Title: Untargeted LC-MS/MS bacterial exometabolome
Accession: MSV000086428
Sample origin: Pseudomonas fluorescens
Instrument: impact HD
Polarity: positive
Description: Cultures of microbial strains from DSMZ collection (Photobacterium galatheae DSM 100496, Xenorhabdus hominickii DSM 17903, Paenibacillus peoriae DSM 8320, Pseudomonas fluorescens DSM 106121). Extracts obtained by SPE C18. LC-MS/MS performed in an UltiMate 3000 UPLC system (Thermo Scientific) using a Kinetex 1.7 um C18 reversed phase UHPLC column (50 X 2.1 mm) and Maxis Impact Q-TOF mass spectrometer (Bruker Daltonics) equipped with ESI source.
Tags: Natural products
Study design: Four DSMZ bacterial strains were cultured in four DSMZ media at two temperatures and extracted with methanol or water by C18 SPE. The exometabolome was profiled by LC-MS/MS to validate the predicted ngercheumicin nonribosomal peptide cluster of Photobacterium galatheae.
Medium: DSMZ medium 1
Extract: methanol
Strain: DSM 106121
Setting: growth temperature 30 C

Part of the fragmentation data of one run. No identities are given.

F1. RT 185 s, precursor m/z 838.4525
over 50%: m/z 337.2100,365.2072,594.3244,838.4515
10 to 50%: m/z 155.0486,230.0902,245.1078,366.2099,595.3256,609.3395

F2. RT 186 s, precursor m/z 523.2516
over 50%: m/z 120.0413,136.0393,217.1093,233.1058,245.1073,261.1038
10 to 50%: m/z 70.0138,116.0303,263.1193,360.1804

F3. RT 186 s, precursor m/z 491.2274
over 50%: m/z 104.0099,120.0411,217.1094,245.1073,263.1198,376.1585
10 to 50%: m/z 116.0304,201.0791,229.0776,229.1315

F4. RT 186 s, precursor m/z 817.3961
over 50%: m/z 213.0987,629.2419,727.2225
10 to 50%: m/z 129.0648,508.2733,607.3445,630.2453,680.3996,728.2240,817.3994

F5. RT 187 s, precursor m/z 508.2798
over 50%: m/z 120.0416,136.0394,217.1089,229.1312,244.1439,337.2098
10 to 50%: m/z 129.0653,155.0486,183.1198,245.1061

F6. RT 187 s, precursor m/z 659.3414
over 50%: m/z 344.1690
10 to 50%: m/z 120.0411,141.0665,169.0663,199.0811,227.0795,229.0948,345.1720,491.2454,659.3416

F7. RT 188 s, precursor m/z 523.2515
over 50%: m/z 120.0411,136.0391,217.1088,233.1062,245.1069,261.1036
10 to 50%: m/z 70.0135,116.0302,263.1194,360.1814

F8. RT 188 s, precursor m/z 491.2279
over 50%: m/z 104.0098,120.0413,201.0802,217.1087,245.1072,263.1193,376.1579
10 to 50%: m/z 116.0297,229.0774,229.1315

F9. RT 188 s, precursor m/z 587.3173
over 50%: m/z 155.0482,183.1203,286.1592
10 to 50%: m/z 70.0138,120.0412,127.0482,189.0950,211.1195,284.1215,287.1624

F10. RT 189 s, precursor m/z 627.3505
over 50%: m/z 229.1318,383.2191
10 to 50%: m/z 155.0484,183.1204,217.1090,245.1071,286.1588,337.2106,384.2227,627.3508

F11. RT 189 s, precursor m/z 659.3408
over 50%: m/z 344.1688
10 to 50%: m/z 120.0413,141.0670,169.0662,199.0815,227.0790,229.0953,345.1727,491.2463,659.3421

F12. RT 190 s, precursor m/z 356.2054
over 50%: m/z 86.0490,197.1019
10 to 50%: m/z 83.9964,129.0276,130.0289,132.0645
up to 10%: m/z 110.0298,120.0419,129.0647,169.1029

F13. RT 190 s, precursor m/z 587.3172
over 50%: m/z 155.0486,183.1206,286.1589
10 to 50%: m/z 70.0135,86.0486,120.0409,127.0486,211.1193,229.1321,284.1225

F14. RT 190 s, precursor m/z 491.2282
over 50%: m/z 120.0410,217.1089
10 to 50%: m/z 70.0141,86.0497,104.0104,229.1321,245.1078,247.1243,263.1194,376.1599

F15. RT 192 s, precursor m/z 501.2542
over 50%: m/z 230.0907
10 to 50%: m/z 70.0137,155.0485,183.1204,213.0618,231.0938,261.1038,337.2102,365.2072
up to 10%: m/z 252.1134

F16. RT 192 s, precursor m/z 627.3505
over 50%: m/z 155.0485,229.1317,337.2108,383.2187,627.3511
10 to 50%: m/z 183.1202,217.1091,245.1071,286.1585,365.2073

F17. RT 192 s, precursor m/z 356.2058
over 50%: m/z 86.0493,197.1015
10 to 50%: m/z 83.9971,110.0293,120.0409,129.0287,132.0647
up to 10%: m/z 129.0660,130.0261,198.1053

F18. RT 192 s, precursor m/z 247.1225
over 50%: m/z 120.0412,174.0970
10 to 50%: m/z 103.0118,110.0272,112.9923,121.0446,130.0279,156.0543
up to 10%: m/z 84.9950,157.0651

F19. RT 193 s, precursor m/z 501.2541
over 50%: m/z 230.0905
10 to 50%: m/z 70.0137,155.0484,183.1204,213.0621,231.0936,233.1058,261.1033,337.2104,365.2073

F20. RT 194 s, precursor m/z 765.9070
over 50%: m/z 229.1317,530.2943
10 to 50%: m/z 155.0482,230.1349,302.1341,531.2977,594.3234
up to 10%: m/z 230.0910,365.2069,376.2130

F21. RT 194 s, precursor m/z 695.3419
over 50%: m/z 227.0792,326.1571,374.1606,473.2339,695.3420
10 to 50%: m/z 120.0412,217.1094,245.1065,375.1638,445.2375

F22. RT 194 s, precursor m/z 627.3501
over 50%: m/z 155.0483,229.1314,337.2098,383.2182,627.3497
10 to 50%: m/z 183.1205,217.1082,245.1070,286.1591,365.2072

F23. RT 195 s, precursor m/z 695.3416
over 50%: m/z 227.0791,245.1075,326.1572,374.1608,473.2345,695.3440
10 to 50%: m/z 217.1088,229.1315,244.1078,445.2377

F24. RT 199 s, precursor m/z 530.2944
over 50%: m/z 155.0481,229.1319
10 to 50%: m/z 70.0140,127.0485,230.1350
up to 10%: m/z 120.0410,183.1203,217.1097,284.1225,302.1347

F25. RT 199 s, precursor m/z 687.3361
over 50%: m/z 229.1315
10 to 50%: m/z 212.0785,217.0582,230.1359,440.2448,534.2164
up to 10%: m/z 183.1199,288.1020,360.1810,685.3696

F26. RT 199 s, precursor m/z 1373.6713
over 50%: m/z 440.2436,934.4228,935.4250,1373.6713
10 to 50%: m/z 212.0781,229.1316,441.2453,790.4177,821.3361,916.4113

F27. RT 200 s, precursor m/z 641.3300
over 50%: m/z 120.0414,183.1203,227.0796,286.1593
10 to 50%: m/z 201.1108,211.1190,217.1082,245.1076,257.1095,374.1607

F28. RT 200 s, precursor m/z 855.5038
over 50%: m/z 360.1805
10 to 50%: m/z 263.1198,298.1602,361.1836,397.2357,496.3090,497.3120,855.5044
up to 10%: m/z 398.2388,468.3128

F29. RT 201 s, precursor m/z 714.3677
over 50%: m/z 244.1079
10 to 50%: m/z 147.0414,245.1101
up to 10%: m/z 70.0138,227.0785,229.1314,326.1972,360.1804,365.2087,656.3290

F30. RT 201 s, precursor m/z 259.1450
over 50%: m/z 120.0407,133.0232,144.1035
10 to 50%: m/z 87.0091,98.9301,115.9937,116.9450,127.0732,134.9589,152.9727

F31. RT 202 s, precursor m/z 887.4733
over 50%: m/z 887.4738
10 to 50%: m/z 337.2102,365.2071,480.2765,481.2794,772.4079
up to 10%: m/z 261.1037,366.2099,627.3500,773.4105

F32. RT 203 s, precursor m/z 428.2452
over 50%: m/z 263.1197,298.1601,397.2358
10 to 50%: m/z 70.0137,169.1032,197.1019,199.0812,296.1808,360.1807,369.2391

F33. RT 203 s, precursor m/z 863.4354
over 50%: m/z 326.1569,548.2692,863.4356
10 to 50%: m/z 169.0660,227.0796,263.1191,344.1690,542.2571,549.2722,641.3309

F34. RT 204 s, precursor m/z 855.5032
over 50%: m/z 360.1803
10 to 50%: m/z 263.1198,298.1599,361.1835,397.2355,496.3086,497.3121,855.5043
up to 10%: m/z 398.2384,468.3122

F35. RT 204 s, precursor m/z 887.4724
over 50%: m/z 887.4731
10 to 50%: m/z 337.2101,365.2071,480.2770,481.2799,772.4084
up to 10%: m/z 233.1062,261.1041,366.2105,627.3507

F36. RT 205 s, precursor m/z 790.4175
over 50%: m/z 229.1317,383.2190,790.4183
10 to 50%: m/z 155.0482,233.1057,261.1033,286.1588,384.2220,530.2943
up to 10%: m/z 408.1829

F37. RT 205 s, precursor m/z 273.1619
over 50%: m/z 130.0121
10 to 50%: m/z 83.9965,144.1039,147.0414
up to 10%: m/z 70.0136,83.0128,86.0503,101.0276,129.0284,131.0154

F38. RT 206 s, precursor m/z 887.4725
over 50%: m/z 887.4728
10 to 50%: m/z 337.2104,365.2069,480.2766,481.2799,772.4070
up to 10%: m/z 261.1039,366.2099,627.3504,773.4097

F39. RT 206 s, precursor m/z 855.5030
over 50%: m/z 360.1802
10 to 50%: m/z 263.1190,298.1599,361.1830,397.2354,496.3086,497.3117,855.5036
up to 10%: m/z 398.2384,468.3113

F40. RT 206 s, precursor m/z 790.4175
over 50%: m/z 229.1315,383.2188,790.4189
10 to 50%: m/z 120.0410,155.0489,233.1059,261.1036,286.1593,384.2212,530.2947

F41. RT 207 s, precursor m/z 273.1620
over 50%: m/z 83.9968,130.0121
10 to 50%: m/z 70.0135,86.0489,110.0308,147.0422,211.1182
up to 10%: m/z 101.0251,129.0292,144.1013

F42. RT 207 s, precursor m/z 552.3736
over 50%: m/z 211.1190,229.1318
10 to 50%: m/z 70.0139,183.1203,230.1349,324.2141,552.3741
up to 10%: m/z 86.0493,212.1224,342.2263

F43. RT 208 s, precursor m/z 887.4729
over 50%: m/z 887.4727
10 to 50%: m/z 337.2102,365.2069,480.2765,481.2801,627.3486,772.4071
up to 10%: m/z 261.1036,366.2110,773.4088

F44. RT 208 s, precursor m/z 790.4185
over 50%: m/z 229.1317,383.2183,790.4180
10 to 50%: m/z 120.0410,155.0486,233.1090,261.1031,286.1593,384.2223,563.3530

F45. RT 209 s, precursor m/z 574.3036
over 50%: m/z 116.0310,187.0795,229.1325,461.2676
10 to 50%: m/z 70.0141,110.0306,120.0408,230.0907,251.1278,263.1180

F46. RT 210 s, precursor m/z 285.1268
over 50%: m/z 140.9942
10 to 50%: m/z 109.0589,112.9941,127.0744,143.9948,161.0235
up to 10%: m/z 69.9770,84.9922,141.9787,141.9956

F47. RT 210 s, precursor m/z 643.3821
over 50%: m/z 155.0481,183.1200,211.1188,342.2263
10 to 50%: m/z 127.0484,245.1646,284.1214,302.1332,343.2290,502.7379

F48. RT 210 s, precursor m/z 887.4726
over 50%: m/z 887.4724
10 to 50%: m/z 229.1314,337.2093,360.1807,365.2068,366.2101,383.2184,480.2776,627.3519,772.4073

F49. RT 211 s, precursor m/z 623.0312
over 50%: m/z 540.0026,623.0326
10 to 50%: m/z 229.1318,393.9620,413.9697,455.9803,475.9882,477.9834,558.0140
up to 10%: m/z 415.9640

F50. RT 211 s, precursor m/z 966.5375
over 50%: m/z 360.1805
10 to 50%: m/z 263.1196,361.1837,409.1999,508.2730
up to 10%: m/z 381.2030,480.2771,509.2766,607.3456,608.3482

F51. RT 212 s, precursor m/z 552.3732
over 50%: m/z 211.1191,229.1318
10 to 50%: m/z 183.1202,230.1353
up to 10%: m/z 70.0141,86.0495,212.1222,324.2152,342.2267,552.3754

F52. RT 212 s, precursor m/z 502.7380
over 50%: m/z 120.0414,429.2014,502.7385
10 to 50%: m/z 396.6928,407.1863,407.6886,420.1939,429.7026,480.7254,481.2267

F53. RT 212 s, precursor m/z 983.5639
over 50%: m/z 360.1806
10 to 50%: m/z 361.1840,508.2733,607.3459
up to 10%: m/z 263.1195,409.1996,459.2545,509.2761,608.3488,960.4592

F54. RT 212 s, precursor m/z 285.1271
over 50%: m/z 140.9938
10 to 50%: m/z 109.0592,110.0306,112.9936,127.0738,130.0261,143.9930
up to 10%: m/z 126.0887,144.1040,229.0184

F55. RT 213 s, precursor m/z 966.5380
over 50%: m/z 360.1806
10 to 50%: m/z 263.1198,361.1837,409.1998,508.2734
up to 10%: m/z 381.2034,459.2544,480.2771,509.2753,607.3457

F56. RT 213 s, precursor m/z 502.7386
over 50%: m/z 120.0414,407.1870,429.2006,502.7397
10 to 50%: m/z 396.6951,407.6889,420.1954,429.7032,480.7241,481.2278

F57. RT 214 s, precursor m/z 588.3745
over 50%: m/z 183.1202,211.1192,217.1088,245.1072,358.2014
10 to 50%: m/z 86.0493,120.0415,231.1471,263.1198,588.3757

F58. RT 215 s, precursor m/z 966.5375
over 50%: m/z 360.1805
10 to 50%: m/z 361.1832,409.1992,508.2730
up to 10%: m/z 263.1198,381.2040,459.2532,480.2775,509.2765,607.3451

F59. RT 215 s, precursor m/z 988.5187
over 50%: m/z 988.5195
10 to 50%: m/z 360.1799,361.1839
up to 10%: m/z 229.1305,263.1201,362.1844,441.3033,508.2748,509.2758,608.3446

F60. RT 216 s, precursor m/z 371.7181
over 50%: m/z 155.0483,183.1201,284.1211
10 to 50%: m/z 70.0139,86.0491,118.0470,127.0484,217.1085,274.1364,302.1335

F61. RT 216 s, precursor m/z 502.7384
over 50%: m/z 120.0407,407.1888,429.2007,502.7385
10 to 50%: m/z 70.0133,86.0490,116.0298,129.0641,229.1317,429.7034

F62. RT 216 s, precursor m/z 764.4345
over 50%: m/z 764.4365
10 to 50%: m/z 229.1318,360.1793,665.3669
up to 10%: m/z 183.1195,211.1210,263.1213,324.2173,326.1932,666.3657

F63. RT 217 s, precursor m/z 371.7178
over 50%: m/z 127.0478,155.0487,183.1205,284.1227
10 to 50%: m/z 86.0495,118.0459,120.0410,211.1173,217.1108,302.1339

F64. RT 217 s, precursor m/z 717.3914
over 50%: m/z 245.0929,583.3206
10 to 50%: m/z 120.0409,169.1029,229.1318,360.1796,381.2048,409.1998,508.2729,509.2760

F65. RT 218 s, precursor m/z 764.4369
over 50%: m/z 764.4381
10 to 50%: m/z 183.1198,211.1183,229.1312,263.1216,326.1922,360.1802
up to 10%: m/z 244.1064,361.1829,665.3636

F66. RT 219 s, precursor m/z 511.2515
over 50%: m/z 227.0944,255.0927
10 to 50%: m/z 130.0278,228.0971,256.0959,283.0902
up to 10%: m/z 70.0138,86.0497,229.1328,284.0938

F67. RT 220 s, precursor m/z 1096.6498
over 50%: m/z 473.2698
10 to 50%: m/z 365.2073,474.2749,480.2758,525.2995,624.3727,625.3754,1096.6561
up to 10%: m/z 296.1804,606.3627

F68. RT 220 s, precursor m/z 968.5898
over 50%: m/z 473.2708
10 to 50%: m/z 298.1598,397.2354,474.2742,496.3092,968.5906
up to 10%: m/z 376.2130,398.2387,497.3115,572.3430

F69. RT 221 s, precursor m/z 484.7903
over 50%: m/z 298.1607,397.2362
10 to 50%: m/z 70.0132,120.0413,132.0643,197.1024,199.0813,296.1812,297.1730,395.2544

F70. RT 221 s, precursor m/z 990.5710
over 50%: m/z 990.5727
10 to 50%: m/z 946.5419
up to 10%: m/z 136.0391,183.1200,229.1323,326.1931,360.1776,947.5509,987.5589,988.5125

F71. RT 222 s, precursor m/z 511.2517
over 50%: m/z 227.0941,255.0924
10 to 50%: m/z 130.0269,228.0984,256.0976,283.0904
up to 10%: m/z 110.0293,120.0422,136.0400,229.1307

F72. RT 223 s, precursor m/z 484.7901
over 50%: m/z 298.1615,397.2349
10 to 50%: m/z 70.0139,86.0496,120.0422,132.0645,199.0800,296.1800,398.2374,478.2974

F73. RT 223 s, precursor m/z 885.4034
over 50%: m/z 398.1078
10 to 50%: m/z 244.1447,399.1109,488.2826,885.4044
up to 10%: m/z 229.1318,322.1012,400.1089,441.3002,489.2838

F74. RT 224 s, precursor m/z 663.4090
over 50%: m/z 229.1318
10 to 50%: m/z 70.0137,183.1203,230.1349,322.1616
up to 10%: m/z 211.1195,239.1175,323.1640,342.2249,407.2562

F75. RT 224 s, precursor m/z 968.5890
over 50%: m/z 473.2703
10 to 50%: m/z 397.2347,474.2729,496.3078,968.5883
up to 10%: m/z 298.1592,360.1821,398.2383,497.3110,572.3419

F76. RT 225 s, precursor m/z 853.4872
over 50%: m/z 183.1201,385.1768,413.1722,441.3008,595.3230,623.3201
10 to 50%: m/z 211.1190,266.0942,510.2303,624.3217

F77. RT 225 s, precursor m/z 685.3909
over 50%: m/z 685.3918
10 to 50%: m/z 229.1304,572.3033
up to 10%: m/z 70.0136,86.0494,110.0288,120.0413,129.0633,429.2353,573.3050

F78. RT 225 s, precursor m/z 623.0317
over 50%: m/z 540.0029,623.0314
10 to 50%: m/z 393.9604,413.9675,415.9643,455.9810,475.9875,477.9845,558.0140
up to 10%: m/z 541.0079

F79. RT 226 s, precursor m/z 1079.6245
over 50%: m/z 473.2711
10 to 50%: m/z 474.2742,508.2731
up to 10%: m/z 409.1999,475.2764,480.2766,509.2766,572.3436,607.3456,608.3486

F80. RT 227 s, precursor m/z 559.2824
over 50%: m/z 502.7392,559.2834
10 to 50%: m/z 407.1858,429.2012,429.7034,479.7346,480.7265,481.2276,503.2405,503.7414

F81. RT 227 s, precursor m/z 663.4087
over 50%: m/z 229.1314
10 to 50%: m/z 70.0138,183.1206,230.1323,322.1627
up to 10%: m/z 211.1173,342.2266,383.2173,439.2847,473.2692

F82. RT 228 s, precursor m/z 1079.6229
over 50%: m/z 473.2706
10 to 50%: m/z 409.1998,474.2743,508.2730
up to 10%: m/z 376.2131,475.2765,480.2763,509.2752,572.3430,607.3452

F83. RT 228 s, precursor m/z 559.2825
over 50%: m/z 502.7390,559.2825
10 to 50%: m/z 120.0414,396.6944,407.1870,429.2015,479.7357,480.7253,503.2406,503.7419

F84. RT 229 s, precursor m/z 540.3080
over 50%: m/z 169.1023,395.2556,409.2001,473.2707,508.2729
10 to 50%: m/z 296.1809,310.1244,381.2029,474.2752,492.3141

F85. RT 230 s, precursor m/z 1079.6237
over 50%: m/z 473.2706
10 to 50%: m/z 409.2000,474.2743,508.2726
up to 10%: m/z 376.2125,475.2768,480.2784,509.2764,572.3424,607.3456

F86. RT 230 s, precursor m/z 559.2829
over 50%: m/z 502.7391,503.2405,559.2823
10 to 50%: m/z 120.0415,429.2034,429.7005,457.7235,479.7342,480.7238,503.7404

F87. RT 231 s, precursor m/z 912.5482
over 50%: m/z 540.3372
10 to 50%: m/z 200.0764,217.0933,270.1875,271.1215,469.2969,541.3401,639.4080,643.3410,696.4326

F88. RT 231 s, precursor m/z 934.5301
over 50%: m/z 934.5292
up to 10%: m/z 200.0764,270.1869,271.1221,540.3340,541.3367,640.4083,833.4764,872.5281,916.5172

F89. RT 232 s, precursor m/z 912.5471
over 50%: m/z 270.1874,469.2970,540.3367
10 to 50%: m/z 200.0763,217.0937,271.1209,526.3199,541.3411,639.4100,696.4313

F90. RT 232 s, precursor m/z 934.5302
over 50%: m/z 934.5302
up to 10%: m/z 229.1325,270.1883,540.3380,541.3381,833.4844,872.5286,906.4661,907.4673,916.5244

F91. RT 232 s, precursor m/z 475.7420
over 50%: m/z 425.2167,444.7410,445.2423,475.7422
10 to 50%: m/z 325.1706,371.6732,380.6778,425.7174,445.7429,466.7386

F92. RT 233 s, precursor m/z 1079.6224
over 50%: m/z 473.2711
10 to 50%: m/z 409.1978,474.2744,508.2727,607.3416
up to 10%: m/z 475.2795,509.2752,572.3464,608.3523,710.4481

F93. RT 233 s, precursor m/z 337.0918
over 50%: m/z 110.0298
10 to 50%: m/z 70.0137,84.0334,120.0409,129.0643,130.0491,147.0801,244.1440,292.9692,337.0901

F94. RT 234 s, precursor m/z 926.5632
over 50%: m/z 540.3369,639.4086,710.4479
10 to 50%: m/z 217.0938,270.1877,271.1215,370.1975,469.2968,541.3401,711.4512

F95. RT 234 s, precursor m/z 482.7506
over 50%: m/z 432.2246,451.7493,452.2505,482.7513
10 to 50%: m/z 325.1699,360.6906,387.6864,432.7266,452.7521,473.7477

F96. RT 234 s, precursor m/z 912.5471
over 50%: m/z 270.1873,308.1240,469.2937,526.3210,540.3380,696.4320
10 to 50%: m/z 217.0936,344.1685,625.3912,639.4097

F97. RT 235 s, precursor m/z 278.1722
over 50%: m/z 105.0272,117.0297,191.0577,205.0750,218.0845,233.1103
10 to 50%: m/z 91.0085,155.0523,179.0558,278.1730

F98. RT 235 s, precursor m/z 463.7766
over 50%: m/z 200.0770,217.0943,242.1904
10 to 50%: m/z 70.0134,270.1875,271.1210,337.2384,370.1967,412.2785
up to 10%: m/z 282.1292

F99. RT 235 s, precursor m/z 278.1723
over 50%: m/z 105.0272,117.0299,191.0576,205.0746,218.0842,233.1101
10 to 50%: m/z 91.0083,155.0521,179.0558,278.1722

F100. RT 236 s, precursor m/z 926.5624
over 50%: m/z 540.3372,639.4083,710.4478
10 to 50%: m/z 217.0935,270.1876,370.1978,469.2962,541.3400,640.4130,711.4507
